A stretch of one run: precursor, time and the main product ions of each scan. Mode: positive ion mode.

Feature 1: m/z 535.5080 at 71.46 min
strong (>30%): 237.1801 289.3443 223.1964 219.2203 263.3198 307.2937
medium (5-30%): 295.3395 155.0935 517.5717 123.1337 183.1885 443.4271 461.5157 479.1845 462.7621 480.1898 373.3352 139.1791

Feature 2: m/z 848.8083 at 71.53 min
strong (>30%): 184.0730
medium (5-30%): 549.4863 575.5024 398.9934 577.5156 185.0745 603.5078 637.6785 95.0851 132.9784 329.9225 771.1273
weak (<5%): 384.4649 310.2259 432.5042 378.7448 771.0184 239.8351

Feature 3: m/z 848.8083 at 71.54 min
strong (>30%): 831.0818 792.7710 771.3669 492.4521 806.9320 659.3845 844.2666 823.8550
medium (5-30%): 833.3574 789.6885 593.6223 743.5667 596.4177 697.6620 510.1142 592.8082 477.0657

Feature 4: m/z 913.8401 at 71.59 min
strong (>30%): 896.8914
medium (5-30%): 564.6794 657.6937 563.6268 629.6531 631.6233 896.0623 614.6528
weak (<5%): 567.6885 640.6913 613.6695

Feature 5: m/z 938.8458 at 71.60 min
strong (>30%): 921.8387
medium (5-30%): 592.7346 593.7567 589.7611 654.6830 591.6940 652.6570 639.6097 653.6030 655.6292
weak (<5%): 611.5502 681.7423 651.6979 626.5880 638.6872 637.7129 656.7358 903.9115

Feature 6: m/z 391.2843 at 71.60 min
strong (>30%): 279.1845 149.0697 373.2758
medium (5-30%): 374.3567 261.1285 321.2150 347.9262 113.0958 331.1616 205.1459 334.1812 167.1755 316.1297
weak (<5%): 305.9439 285.0429

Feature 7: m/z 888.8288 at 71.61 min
strong (>30%): 604.6288 603.6255 606.6655 632.6652 870.8962 633.6592 605.6922
medium (5-30%): 631.6719 660.5205 607.5660 547.6743 846.8558 548.5399 871.7938 620.6923 589.6012 577.6506 587.8262

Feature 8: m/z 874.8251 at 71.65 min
strong (>30%): 184.0730
medium (5-30%): 185.0766 575.5026 577.5176 601.5186 186.0769
weak (<5%): 95.0858 109.1010

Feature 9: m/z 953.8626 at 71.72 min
strong (>30%): 935.2511 952.3224 493.5377 909.3875 894.7762 894.0354 937.2682
medium (5-30%): 893.3285 574.6443 623.8513 895.8141 629.5205 911.1069 918.0795 548.4342 934.0679 627.9766 784.9703

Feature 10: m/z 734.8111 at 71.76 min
strong (>30%): 717.8168
medium (5-30%): 716.9751 184.0374
weak (<5%): 716.0408

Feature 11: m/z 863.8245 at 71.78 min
strong (>30%): 863.8292
medium (5-30%): 846.0758 805.7029 559.1932 789.7693 847.1038 804.9387 604.5933 833.7006 505.2587 645.8124 752.7705 506.4259 635.7747
weak (<5%): 528.4004 828.8143 839.4836 821.5636

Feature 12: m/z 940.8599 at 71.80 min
strong (>30%): 923.8927
medium (5-30%): 593.6871 592.6434 923.0153 880.7194
weak (<5%): 591.6278 641.7508 640.7975

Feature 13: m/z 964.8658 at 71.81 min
strong (>30%): 311.3296 947.9344 679.8170 946.6736 905.6549
medium (5-30%): 657.7579 680.6915 920.8646 681.6322 677.7089 599.5547 781.7032 879.5883 631.9166 655.7606 651.7531 909.0547 876.1185

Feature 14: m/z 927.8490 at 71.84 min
strong (>30%): 645.6696 671.6508 910.9806 869.8329 647.5784 631.7097 672.7640 657.8751 909.6887
medium (5-30%): 569.6731 659.7065 646.7908 891.9554 685.9022 617.8372 800.1536 702.2996 643.8910

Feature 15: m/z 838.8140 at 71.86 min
strong (>30%): 821.9141 565.5678 564.6316
medium (5-30%): 539.6122 538.5950 551.6927 563.6465 821.0240 537.6409 791.6023
weak (<5%): 779.8207 552.6270 553.8495 761.7197 792.8617

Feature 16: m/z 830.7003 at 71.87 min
strong (>30%): 184.1219 812.3555 689.8701
medium (5-30%): 813.1833 535.1754 514.6544

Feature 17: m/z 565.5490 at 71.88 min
strong (>30%): 308.2828 309.3239 307.3701 290.3304 281.3269
medium (5-30%): 282.2983 324.3315 197.2074 226.2672 225.2538 283.3303 149.0894 141.1476 297.3499 289.3194 183.1920 135.1223 322.3163

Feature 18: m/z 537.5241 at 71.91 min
strong (>30%): 281.2063 225.1925 520.1121 263.2544
medium (5-30%): 297.2477 127.1399 239.2551 155.0316 309.3646 151.1846 183.2181 504.2540 521.2034 282.1233 141.0887 257.2490 99.0763 253.1229

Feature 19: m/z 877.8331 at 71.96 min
strong (>30%): 860.8658 578.4730 817.6851 575.8640 577.6825 766.4630 497.6905 856.9945 803.5376 492.5452 608.6754 609.3517
medium (5-30%): 833.3821 820.2865 266.1046 606.6060 576.6742 227.0323

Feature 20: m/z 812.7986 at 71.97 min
strong (>30%): 487.3364 700.7035 447.4092 769.7021 792.0233 799.8544 474.2775 537.5090 795.9778
medium (5-30%): 489.6593 794.5942 729.8214

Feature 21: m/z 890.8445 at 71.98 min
strong (>30%): 873.9473 591.6866
medium (5-30%): 590.6905 617.7250 872.7094 577.6287 603.5865 635.7397 587.6519 589.6973 616.6846 592.5419 564.6296 565.7836 563.7340 846.0121 604.6993 593.8153

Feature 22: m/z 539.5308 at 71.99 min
strong (>30%): 281.1935 521.5027 498.3600 226.1871 282.0829 141.1618 240.2952 265.3275 142.1649 299.3692
medium (5-30%): 257.1945 483.4092 427.2799 152.1298 225.2512 292.3217 522.3474 282.6868

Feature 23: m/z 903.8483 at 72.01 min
strong (>30%): 604.6895 603.4380 887.0188 844.7484 886.2152
medium (5-30%): 606.7717 578.6708 605.6548 630.6351 859.7798 782.6427 846.2709 675.6831
weak (<5%): 582.6437 474.4324 792.9434 719.6799 520.7043

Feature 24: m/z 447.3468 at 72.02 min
strong (>30%): 289.1353 141.1168 307.2336
medium (5-30%): 149.1028 429.4510

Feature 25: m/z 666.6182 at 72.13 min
strong (>30%): 610.4656 327.3275 312.2690
medium (5-30%): 411.2843 567.4332 642.3005 353.4319 657.1655 611.4471 325.1771 609.3627 516.1973 625.7794 648.7413 470.6805 521.4929 233.2046 540.5491

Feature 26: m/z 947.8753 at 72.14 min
strong (>30%): 664.6588 619.6368 592.7367 561.5532 925.4960 691.5737 677.6124
medium (5-30%): 663.5569 643.7537 911.9406 927.0719 929.1544 617.7151 923.1476 367.3706 678.7941 637.5408 936.8282

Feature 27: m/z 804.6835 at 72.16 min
strong (>30%): 184.0494
weak (<5%): 185.0017 796.0223 788.0754 786.2178 619.6543

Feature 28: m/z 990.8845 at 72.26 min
strong (>30%): 398.9957 638.9727 707.5846 624.5045 708.5952 686.6129 685.6283 623.4982 688.6274 620.9607 639.9771 397.0008 265.2490 144.1384 170.8973 97.1002
medium (5-30%): 116.9581 219.0674

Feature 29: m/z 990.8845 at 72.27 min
strong (>30%): 707.6587 623.5441 709.6793 708.6868 710.7448 624.6426
medium (5-30%): 625.6249 681.8323 705.7518 974.0278 733.7086 679.8112 645.8032 626.6611 601.5859 652.5933 597.6219 682.7277

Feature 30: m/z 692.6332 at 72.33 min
strong (>30%): 184.0730

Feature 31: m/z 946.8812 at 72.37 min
strong (>30%): 946.8860
weak (<5%): 647.6652 673.7003 613.5662 929.7837 664.6785 661.6703 577.6111 663.5786 591.6181 659.6833 619.6919 614.6567 633.6641 563.6276 605.6940

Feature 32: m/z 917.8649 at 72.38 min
strong (>30%): 184.0734
medium (5-30%): 206.9662 708.3853 663.3679 348.9214 266.8503 316.9065 537.7939 382.2516

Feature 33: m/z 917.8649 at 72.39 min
strong (>30%): 917.8744 900.9987
medium (5-30%): 900.0675 618.5969
weak (<5%): 859.7473 567.7156 566.7254 633.6961 613.6167 857.7292 735.6749 568.8168 617.6066 644.5746 629.6355 745.5575 875.7174 606.3616

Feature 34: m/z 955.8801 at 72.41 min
strong (>30%): 937.2406 938.1202 936.2224 685.6312 927.0958 699.6146 671.8528 673.7406 896.9612
medium (5-30%): 687.6447 669.8665 672.7247 838.2200 925.3217 882.8531 947.6511 944.2056 920.2164

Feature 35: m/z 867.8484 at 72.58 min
strong (>30%): 849.9867 850.9871
medium (5-30%): 594.5980 849.3253 593.1147 593.7856 851.6429 807.5029 755.9155 538.7118 580.7017 566.8105 796.9172 537.6645 585.6316 825.8126 509.6055 184.0798

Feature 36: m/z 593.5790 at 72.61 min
strong (>30%): 309.3208 325.3992 137.0785 197.1604 290.3632
medium (5-30%): 127.1717 155.1358 310.2501 253.1766 293.3120 124.0845 511.4472 324.1911 180.0363 128.0777 551.5077 169.1279 281.2820

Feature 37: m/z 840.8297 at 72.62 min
strong (>30%): 823.0643 823.9534 559.6340 392.3508 585.6819 824.9022 783.2874 598.2898 784.0062 517.4635 768.8411 717.8782
medium (5-30%): 729.8591 809.8046 781.7064 838.2051 558.5112 534.4432

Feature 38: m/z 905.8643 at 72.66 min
strong (>30%): 888.9103 605.6716 184.0294 606.6674 578.4799
medium (5-30%): 632.5919 845.6063 887.5228 735.5110 607.6008 871.0425 550.6429 603.5610 579.4816 601.4578 681.5817 369.9997 184.9492

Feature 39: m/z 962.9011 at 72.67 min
strong (>30%): 663.7095 662.7018 689.7028 578.5935 579.5847 945.9807 688.7338 661.6747 577.5824
medium (5-30%): 606.6607 635.6539 687.7307 607.6276 634.6421 550.5343 945.1666 605.6176 660.7020

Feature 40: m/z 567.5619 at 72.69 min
strong (>30%): 310.3372 309.3818 292.1732
medium (5-30%): 198.0996 253.2850 255.2962 141.1559 240.2842 127.1396 549.5602 293.2984 156.1701 143.0226 297.7155 299.2766 431.2717 235.2614 157.1806

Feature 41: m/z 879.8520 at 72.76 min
strong (>30%): 820.7999
medium (5-30%): 184.0894 861.8235 625.6947 580.6234 844.7683 851.9736 597.7151 623.5140 697.7538 819.5996 605.3516 327.1145 598.4590 665.7117 805.5320 847.6229
weak (<5%): 709.4653

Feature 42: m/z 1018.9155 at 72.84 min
strong (>30%): 390.0332 714.6467 736.6252 735.6242 738.6242 623.5093 223.8684 245.1422 464.6841 300.3761 170.1800 344.2606 823.3554 246.9228 937.5820
medium (5-30%): 659.5693 219.0380 887.6051

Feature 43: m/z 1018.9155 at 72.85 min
strong (>30%): 735.7804 673.7426 1001.9302 623.5638 737.7480 1001.1348 624.5663 736.6666 733.6893 651.6544
medium (5-30%): 738.7462 625.5861 1000.3198 652.7604 761.6167 626.6277 712.7490 709.7388

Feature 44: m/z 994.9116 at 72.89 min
strong (>30%): 977.9569
medium (5-30%): 977.2318 648.6885 645.7463 711.7542 647.6937 625.6376 934.8918 649.8015 976.3396 713.7612 626.7177
weak (<5%): 611.7298 712.8665 710.8104 736.8165 624.7067 709.7675

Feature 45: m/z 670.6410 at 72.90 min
strong (>30%): 653.6897 628.9981 652.8065 600.6909 429.5199 391.3920 320.2958 635.3617 654.5331 319.2867 428.6523 243.1974 399.2387 291.2692 297.1296 318.2450
medium (5-30%): 352.2448 637.2177

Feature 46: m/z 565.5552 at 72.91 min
strong (>30%): 565.5541 309.2739
medium (5-30%): 548.4437 547.5408 281.2763 507.3966 282.2969 297.3354 141.1447 239.1921 197.1844 169.1428
weak (<5%): 505.2521 313.0883 310.3108 299.3601 155.1218 194.2230

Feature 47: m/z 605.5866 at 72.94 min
strong (>30%): 265.2480 293.3448 549.4410 151.0926 587.7386 331.3264
medium (5-30%): 531.5724 241.1821 321.3655 267.2610 311.2740 137.1538 337.3687 275.2797 219.2644 135.1306 351.3000 197.1695

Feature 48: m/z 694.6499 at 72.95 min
strong (>30%): 184.0722 311.2951 564.4287 576.8556 395.4689 92.9274 321.7587 286.3431 559.3970 683.4430 518.1050 137.9274 591.9167 149.9119 149.0721 385.7540
medium (5-30%): 112.9659 120.1239

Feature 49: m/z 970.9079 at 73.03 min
strong (>30%): 952.1978 953.0603 953.9193 910.7626
medium (5-30%): 929.0901 760.9368 942.7758 689.9655 759.8685 911.6367 878.5930 671.9188 934.6349 643.5179 858.9894 649.6665 961.2379 848.8025

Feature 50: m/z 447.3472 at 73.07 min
strong (>30%): 289.1020 141.1181
medium (5-30%): 307.2245 429.4113
weak (<5%): 287.9527

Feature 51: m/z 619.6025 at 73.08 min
strong (>30%): 363.3927 391.4264
medium (5-30%): 345.4095 307.2730 281.2842 225.2159 335.3978 177.1770 247.1349 265.2404 373.4597 253.2165 291.3647 151.1248 155.0856 235.2823 163.1182 289.3292

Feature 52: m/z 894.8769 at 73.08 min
strong (>30%): 184.0729
medium (5-30%): 711.6321 761.7219
weak (<5%): 828.0569 146.9837 489.6673 125.1574 682.3144 488.5409 492.2748 287.2000 499.5697 205.1142 390.1955

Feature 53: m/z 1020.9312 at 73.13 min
strong (>30%): 1003.9757 737.7949 673.7950
medium (5-30%): 1003.1398 738.7332 663.8025 735.8059 653.7126 625.6827 763.7610 1002.1212 709.7328 721.8258 626.6642 739.7936 1012.4796 961.7484 719.8109

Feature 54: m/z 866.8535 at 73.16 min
strong (>30%): 848.9143 807.8123
medium (5-30%): 608.6068 754.9357 734.4514 849.9016 823.4156 649.3822 755.9919 231.2736 806.6200 834.9546 785.0790 538.5873 736.7389 544.3427 820.2430 821.6346

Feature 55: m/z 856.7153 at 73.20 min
strong (>30%): 825.3838 614.2871 839.1772 401.0879 798.9491 555.6140 774.9614 463.5517 744.6725
medium (5-30%): 185.0387 785.5249 703.6118 830.1052

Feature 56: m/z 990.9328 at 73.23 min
strong (>30%): 691.6677 690.6955 578.5613 717.6982 973.9386 579.5565 689.7852 606.5905 716.7814
medium (5-30%): 605.5787 577.7159 607.6057 604.5636 688.7402 663.6689 973.0330 662.7144 715.6902

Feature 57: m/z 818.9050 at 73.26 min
strong (>30%): 801.0725 802.0564 567.3599
medium (5-30%): 799.9126 753.3254 722.3309 793.9252 783.1232 792.9388 679.7026 463.0356 681.6180 345.3410 698.7242 798.3002 786.4694

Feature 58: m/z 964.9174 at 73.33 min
strong (>30%): 578.5952 691.7946 665.7064 579.5923 664.6683 690.7427 663.6882
medium (5-30%): 577.5752 947.9095 689.7214 662.8402 551.5245 606.7544 693.7864 552.6208 550.4933 719.6761 607.6248

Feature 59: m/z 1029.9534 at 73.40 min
strong (>30%): 730.8229 1013.0272 716.7690 617.6605 1012.0854 729.8330 618.6442 702.6837
medium (5-30%): 632.7635 631.6898 1011.2590 674.7441 604.6975 715.8031 701.8127 646.7385 1000.0481 673.6466

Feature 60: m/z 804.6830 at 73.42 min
strong (>30%): 184.0383
medium (5-30%): 738.9847 786.7035
weak (<5%): 787.5918 762.9144 729.6285 588.4517 745.5824

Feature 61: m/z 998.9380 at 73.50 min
strong (>30%): 982.0498 981.3900
medium (5-30%): 980.4105 648.7537 631.6312 649.8536 938.9839 743.8401 940.9176 677.8107 739.7561 671.8379 614.7182 648.0107 650.7482 699.9825
weak (<5%): 742.7661 715.1332

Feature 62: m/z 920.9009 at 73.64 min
strong (>30%): 648.7637 912.3723 904.9542 614.7639 903.6547 862.9984 659.6991 537.7050 580.7976 650.6777 861.4993 594.5399 788.9218 598.6667 565.8529 647.6169 637.8138 639.7029

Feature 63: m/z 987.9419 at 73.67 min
strong (>30%): 969.5308 927.3500 970.9286 795.7484 687.8259
medium (5-30%): 424.9370 688.7727 885.5789 875.0121 578.4180 581.4598 955.9186 690.9503 971.7697 902.7971 577.5875 950.1991 714.7969

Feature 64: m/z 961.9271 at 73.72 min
strong (>30%): 945.1138 944.0166 719.6860 534.7520
medium (5-30%): 917.0886 656.5513 953.9054 665.8069 471.5020 759.6849 310.1704 688.6086 816.5323 313.1456 464.9837 748.7667 773.7126 567.7969

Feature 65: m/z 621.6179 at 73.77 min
strong (>30%): 155.1741 347.4140 337.3593 239.0982 197.1965 281.2823 519.3119 603.5899 183.1429 565.5005 509.7227 263.1402
medium (5-30%): 141.0809 225.1600 589.0199 272.2725 447.5292 153.1179

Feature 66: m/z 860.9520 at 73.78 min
strong (>30%): 842.6884 843.4353 826.9078 844.0586 577.4623 762.6198 832.4817 803.0433 513.4259 746.9598 833.6172 780.7257 815.8450 665.7728 699.0293 736.9243 561.7905 801.7477

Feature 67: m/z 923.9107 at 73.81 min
strong (>30%): 906.0881 905.0623 850.7740 738.6998
medium (5-30%): 864.3800 893.1743 841.9321 641.8967 907.0636 679.2767 471.9011 852.7067 759.9867 650.8571 639.3717 723.3542 421.4290 416.6551

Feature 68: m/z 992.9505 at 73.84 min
strong (>30%): 693.8188 692.7504 578.5867 719.8416 579.6688 718.7402 691.7540 607.6765 606.6068 577.7294 975.9495
medium (5-30%): 690.7004 717.7560 605.5883 664.6049 665.8260 974.8051 663.7194

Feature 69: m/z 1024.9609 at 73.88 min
strong (>30%): 1008.0170
medium (5-30%): 675.7203 1007.3667 739.7599 613.6995 678.8600 679.7499
weak (<5%): 641.7410 765.8376 741.7482 740.8135 738.8696 639.7296

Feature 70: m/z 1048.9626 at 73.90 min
strong (>30%): 1031.0276 654.6053 710.7507 652.5596 766.8981 711.5660 1032.2177 630.8369 1008.2078 989.8883 448.2965 1020.5673 651.7173
medium (5-30%): 975.2750 1029.1947 709.9084 459.8969 541.4313

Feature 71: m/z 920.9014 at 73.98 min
strong (>30%): 184.0730
medium (5-30%): 106.8995 146.9821 108.0118 416.1714 240.2808 455.1206 459.7339 306.2447 435.5103 521.0045 472.7867 128.9384 757.3421 297.8739

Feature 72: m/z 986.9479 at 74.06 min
strong (>30%): 969.8707 969.2585 968.3016 687.7023 926.8351 713.7985
medium (5-30%): 730.3278 951.6809 892.1049 717.7252 689.7635 603.4576 703.6943 952.9293 390.1595 945.9661 922.9836 675.7323

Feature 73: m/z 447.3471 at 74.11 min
strong (>30%): 289.0714 141.0702 307.1409
medium (5-30%): 99.1267 429.3919

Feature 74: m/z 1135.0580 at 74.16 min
strong (>30%): 1076.9458 1117.1624 1118.4772 1116.2701 1099.3075 888.8010 1075.0427 1080.3740 833.8564 1089.2809 1064.2877 1100.2805 1034.4203 1002.0216 906.9901
medium (5-30%): 677.8099 1090.3119 388.2003

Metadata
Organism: Homo sapiens
Acquired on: LTQ Orbitrap Velos
Treatment: mock infection
Strain: Calu-3
Method: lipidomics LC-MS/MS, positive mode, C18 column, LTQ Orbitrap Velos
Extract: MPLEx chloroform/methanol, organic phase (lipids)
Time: 7 h
Material: cultured lung cells, lipid extract
Project: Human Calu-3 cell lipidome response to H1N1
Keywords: omics, lipidomics, H7N9
MassIVE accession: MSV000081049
